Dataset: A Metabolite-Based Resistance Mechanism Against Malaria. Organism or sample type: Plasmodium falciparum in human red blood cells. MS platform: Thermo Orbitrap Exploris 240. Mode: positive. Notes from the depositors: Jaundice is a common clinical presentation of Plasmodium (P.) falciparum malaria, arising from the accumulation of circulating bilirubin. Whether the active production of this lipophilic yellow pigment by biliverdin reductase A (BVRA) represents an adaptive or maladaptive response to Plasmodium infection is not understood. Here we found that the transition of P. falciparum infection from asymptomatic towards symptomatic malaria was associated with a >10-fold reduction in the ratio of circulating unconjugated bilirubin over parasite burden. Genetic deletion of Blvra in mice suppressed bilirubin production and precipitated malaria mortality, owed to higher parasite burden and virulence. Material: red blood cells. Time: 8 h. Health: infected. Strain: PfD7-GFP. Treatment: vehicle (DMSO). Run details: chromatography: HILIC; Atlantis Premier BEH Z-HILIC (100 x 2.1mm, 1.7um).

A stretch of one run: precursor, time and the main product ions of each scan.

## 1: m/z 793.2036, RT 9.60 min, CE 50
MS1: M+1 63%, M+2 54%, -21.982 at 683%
	171.139 <6>
	227.758 <5>
	317.007 <100>
	354.190 <5>
	555.112 <12>
	786.288 <6>

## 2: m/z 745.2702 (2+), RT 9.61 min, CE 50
	151.763 <26>
	261.088 <100>
	277.062 <79>

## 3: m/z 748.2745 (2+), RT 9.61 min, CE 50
	261.089 <62>
	283.068 <100>
	362.965 <24>
	376.113 <21>
	422.157 <26>

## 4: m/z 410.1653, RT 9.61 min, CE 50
	77.028 <22>
	131.118 <15>
	172.069 <14>
	239.078 <17>
	239.105 <100>

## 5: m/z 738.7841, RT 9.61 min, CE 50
	157.134 <5>
	261.088 <100>
	262.090 <35>
	263.084 <14>

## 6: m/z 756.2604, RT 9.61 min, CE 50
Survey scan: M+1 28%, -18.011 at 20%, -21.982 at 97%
	277.058 <73>
	278.064 <57>
	279.059 <100>
	280.063 <68>

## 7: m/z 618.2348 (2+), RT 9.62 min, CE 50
	130.244 <33>
	261.088 <100>
	316.738 <36>
	413.454 <41>
	550.807 <42>
	718.679 <40>

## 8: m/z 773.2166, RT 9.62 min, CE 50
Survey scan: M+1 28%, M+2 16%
	201.239 <8>
	295.025 <30>
	296.025 <32>
	297.021 <100>
	298.023 <60>
	311.925 <7>
	328.139 <8>
	517.701 <8>
	535.122 <15>
	536.117 <33>

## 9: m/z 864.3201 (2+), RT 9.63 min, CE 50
	157.377 <8>
	228.420 <8>
	261.087 <100>
	272.677 <9>
	277.061 <65>
	298.580 <8>
	307.633 <8>
	348.601 <8>
	438.582 <9>
	499.190 <15>

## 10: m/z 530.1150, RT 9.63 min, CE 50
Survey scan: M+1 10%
	157.133 <27>
	262.007 <30>
	263.010 <38>
	292.018 <16>
	293.025 <100>
	294.027 <28>
	325.101 <16>

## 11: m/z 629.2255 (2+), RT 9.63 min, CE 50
	206.401 <81>
	219.440 <66>
	228.428 <100>
	411.627 <70>
	534.686 <81>
	748.756 <67>
	893.531 <70>

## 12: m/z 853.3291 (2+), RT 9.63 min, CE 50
	228.436 <7>
	239.106 <100>
	255.617 <7>
	277.061 <68>
	279.656 <7>
	426.823 <8>
	515.154 <11>
	559.595 <8>
	738.124 <8>

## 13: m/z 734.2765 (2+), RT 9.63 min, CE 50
	158.117 <9>
	239.106 <100>
	277.052 <68>
	295.064 <13>
	318.429 <9>
	515.150 <86>
	553.117 <9>
	638.749 <13>
	667.317 <9>
	916.363 <10>

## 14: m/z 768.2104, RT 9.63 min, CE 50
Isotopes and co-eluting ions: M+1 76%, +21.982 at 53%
	106.881 <12>
	121.067 <10>
	148.145 <10>
	157.133 <24>
	262.007 <33>
	274.020 <14>
	292.028 <100>
	293.025 <39>
	530.124 <52>

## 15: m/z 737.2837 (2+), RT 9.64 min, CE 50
	157.133 <3>
	261.088 <100>

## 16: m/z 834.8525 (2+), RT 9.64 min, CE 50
	219.472 <5>
	228.437 <8>
	239.106 <100>
	240.109 <9>
	375.493 <5>
	420.733 <6>
	863.841 <7>

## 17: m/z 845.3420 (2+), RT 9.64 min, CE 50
	239.105 <100>
	261.088 <81>
	288.959 <12>
	499.180 <16>

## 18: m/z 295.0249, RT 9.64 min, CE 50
	219.064 <6>
	293.012 <10>
	295.025 <100>

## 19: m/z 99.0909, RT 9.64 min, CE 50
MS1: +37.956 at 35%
	41.961 <89>
	44.045 <78>
	47.979 <100>
	58.998 <84>
	62.006 <75>
	79.891 <77>
	82.088 <89>
	95.975 <82>

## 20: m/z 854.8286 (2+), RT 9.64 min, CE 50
	239.106 <100>
	240.108 <24>
	277.062 <53>
	279.056 <18>
	315.844 <14>
	557.157 <14>
	738.769 <12>
	775.440 <13>
	948.375 <14>
	1584.965 <14>

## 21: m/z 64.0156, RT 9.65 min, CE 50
	45.157 <98>
	53.270 <100>

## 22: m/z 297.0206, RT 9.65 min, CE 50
	59.060 <100>
	80.065 <5>
	94.127 <4>
	239.106 <16>
	297.021 <34>

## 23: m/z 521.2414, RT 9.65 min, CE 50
	55.661 <11>
	58.091 <12>
	69.028 <12>
	75.687 <13>
	173.359 <14>
	235.471 <13>
	283.071 <100>
	387.876 <15>

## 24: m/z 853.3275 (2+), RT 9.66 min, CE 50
	239.106 <100>
	240.109 <18>
	277.061 <57>
	279.060 <10>
	335.907 <9>
	515.145 <10>
	516.158 <8>
	557.162 <20>
	582.504 <8>
	616.172 <15>

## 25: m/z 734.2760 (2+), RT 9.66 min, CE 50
	239.105 <100>
	240.109 <14>
	277.053 <65>
	278.058 <11>
	291.302 <9>
	438.565 <10>
	515.152 <41>
	516.152 <23>
	517.152 <19>
	975.023 <12>

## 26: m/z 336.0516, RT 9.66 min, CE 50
	55.272 <89>
	59.627 <82>
	61.032 <81>
	62.663 <78>
	78.497 <80>
	82.207 <85>
	94.393 <92>
	220.998 <80>
	289.253 <100>

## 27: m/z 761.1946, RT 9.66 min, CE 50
	155.970 <29>
	239.106 <31>
	283.070 <58>
	289.030 <51>
	474.976 <29>
	523.099 <100>
	675.806 <28>

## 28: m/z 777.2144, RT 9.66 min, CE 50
	172.200 <26>
	297.024 <24>
	301.018 <100>
	539.114 <44>
	740.344 <23>

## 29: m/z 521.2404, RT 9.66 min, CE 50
	65.523 <81>
	160.687 <64>
	206.468 <73>
	216.930 <71>
	228.421 <100>
	436.682 <72>

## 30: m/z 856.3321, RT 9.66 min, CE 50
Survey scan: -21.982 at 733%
	239.106 <27>
	261.087 <100>
	660.292 <19>

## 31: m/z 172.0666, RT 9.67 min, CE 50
	40.010 <20>
	60.057 <54>
	67.054 <27>
	77.027 <100>
	109.939 <24>

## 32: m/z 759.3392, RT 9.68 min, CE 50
	82.134 <19>
	100.840 <16>
	151.783 <19>
	239.107 <15>
	255.598 <16>
	283.070 <100>

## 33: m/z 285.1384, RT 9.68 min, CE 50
	95.972 <21>
	240.109 <100>
	241.104 <52>
	283.284 <20>

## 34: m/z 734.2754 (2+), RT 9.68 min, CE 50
	156.942 <11>
	168.690 <12>
	205.189 <13>
	239.106 <100>
	240.109 <22>
	241.102 <13>
	277.052 <54>
	515.153 <59>
	516.156 <25>
	517.152 <16>

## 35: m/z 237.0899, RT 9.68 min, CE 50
	97.076 <74>
	128.094 <100>
	145.090 <29>
	192.056 <45>
	230.842 <30>
	234.208 <31>

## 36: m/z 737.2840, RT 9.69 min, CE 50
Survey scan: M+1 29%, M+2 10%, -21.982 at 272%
	261.087 <100>
	262.090 <60>
	263.085 <42>
	264.089 <21>
	405.226 <6>
	505.936 <6>

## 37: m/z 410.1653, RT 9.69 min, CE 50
	56.305 <21>
	98.782 <18>
	104.539 <19>
	117.889 <18>
	179.273 <18>
	239.106 <100>
	260.645 <17>
	367.892 <21>
	374.608 <20>

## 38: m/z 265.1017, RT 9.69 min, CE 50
	54.213 <9>
	82.499 <8>
	94.211 <9>
	108.708 <8>
	114.072 <18>
	136.554 <8>
	165.568 <9>
	184.429 <8>
	247.092 <100>
	257.481 <8>

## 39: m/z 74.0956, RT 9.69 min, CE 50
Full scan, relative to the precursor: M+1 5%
	46.065 <13>
	56.049 <2>
	57.034 <1>
	74.096 <100>

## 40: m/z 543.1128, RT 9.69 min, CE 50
	85.008 <11>
	115.925 <12>
	170.192 <12>
	305.015 <100>
	543.120 <14>

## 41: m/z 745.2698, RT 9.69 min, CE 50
	214.866 <47>
	261.087 <100>
	450.369 <49>
	580.377 <55>

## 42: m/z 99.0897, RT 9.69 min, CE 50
	40.372 <93>
	49.168 <100>
	85.143 <100>

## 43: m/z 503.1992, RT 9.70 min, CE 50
	53.953 <5>
	114.073 <9>
	185.932 <5>
	221.093 <6>
	239.106 <36>
	247.092 <100>
	263.085 <9>
	265.102 <9>
	301.983 <5>

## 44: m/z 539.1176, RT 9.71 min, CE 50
	128.095 <7>
	132.156 <4>
	255.985 <7>
	270.973 <7>
	299.005 <9>
	301.019 <100>
	342.048 <5>
	443.359 <5>
	539.120 <16>

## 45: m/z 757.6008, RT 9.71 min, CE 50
	79.636 <73>
	130.496 <75>
	134.321 <74>
	311.685 <77>
	519.311 <100>

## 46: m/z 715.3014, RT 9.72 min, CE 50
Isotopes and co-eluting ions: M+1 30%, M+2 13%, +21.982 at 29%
	88.075 <5>
	131.118 <11>
	152.037 <3>
	239.106 <100>

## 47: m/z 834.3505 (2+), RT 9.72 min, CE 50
	228.426 <5>
	239.106 <100>
	240.107 <4>
	1119.579 <3>

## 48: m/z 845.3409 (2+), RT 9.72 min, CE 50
	239.106 <100>
	261.088 <91>
	348.678 <10>
	499.184 <13>
	565.596 <13>
	1613.984 <12>

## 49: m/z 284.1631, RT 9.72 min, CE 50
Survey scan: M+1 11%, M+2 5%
	53.263 <22>
	53.799 <26>
	89.263 <23>
	161.511 <24>
	240.110 <100>
	240.145 <20>
	241.105 <53>

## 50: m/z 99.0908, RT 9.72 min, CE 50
	47.656 <80>
	72.242 <100>
	83.815 <85>

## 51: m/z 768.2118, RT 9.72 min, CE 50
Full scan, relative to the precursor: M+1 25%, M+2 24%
	107.953 <16>
	157.133 <33>
	262.006 <71>
	292.027 <100>
	293.025 <43>
	310.029 <16>
	412.031 <23>
	448.143 <30>
	500.105 <25>
	530.118 <79>

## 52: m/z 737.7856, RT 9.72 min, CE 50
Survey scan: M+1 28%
	157.133 <4>
	261.088 <100>
	262.091 <6>

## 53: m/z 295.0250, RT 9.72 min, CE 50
	70.881 <6>
	168.184 <5>
	264.980 <6>
	293.014 <8>
	295.025 <100>

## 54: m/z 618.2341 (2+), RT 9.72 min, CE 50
	163.085 <100>
	219.882 <98>

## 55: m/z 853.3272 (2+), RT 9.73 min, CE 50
	162.745 <5>
	239.106 <100>
	255.133 <7>
	277.061 <57>
	515.149 <11>
	1334.236 <7>
	1438.533 <7>

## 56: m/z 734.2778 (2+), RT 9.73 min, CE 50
	177.577 <11>
	239.106 <100>
	240.108 <12>
	277.053 <47>
	349.229 <12>
	376.005 <11>
	515.152 <54>
	516.155 <16>
	553.170 <13>
	972.427 <11>

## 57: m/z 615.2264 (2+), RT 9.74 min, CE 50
	186.533 <26>
	195.942 <27>
	228.429 <35>
	239.106 <100>
	277.054 <63>
	315.390 <26>
	379.779 <27>
	440.852 <25>
	515.152 <72>
	874.355 <30>

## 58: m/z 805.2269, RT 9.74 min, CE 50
	99.302 <73>
	171.364 <85>
	177.441 <100>
	228.423 <84>
	492.688 <84>

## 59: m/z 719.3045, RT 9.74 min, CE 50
	131.118 <30>
	181.885 <17>
	239.105 <100>
	240.107 <23>
	241.103 <80>
	280.980 <18>
	573.737 <22>

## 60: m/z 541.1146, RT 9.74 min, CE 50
	93.886 <8>
	128.095 <11>
	217.180 <7>
	303.016 <100>
	441.428 <9>
	444.678 <8>
	471.105 <9>
	477.348 <10>
	541.114 <21>
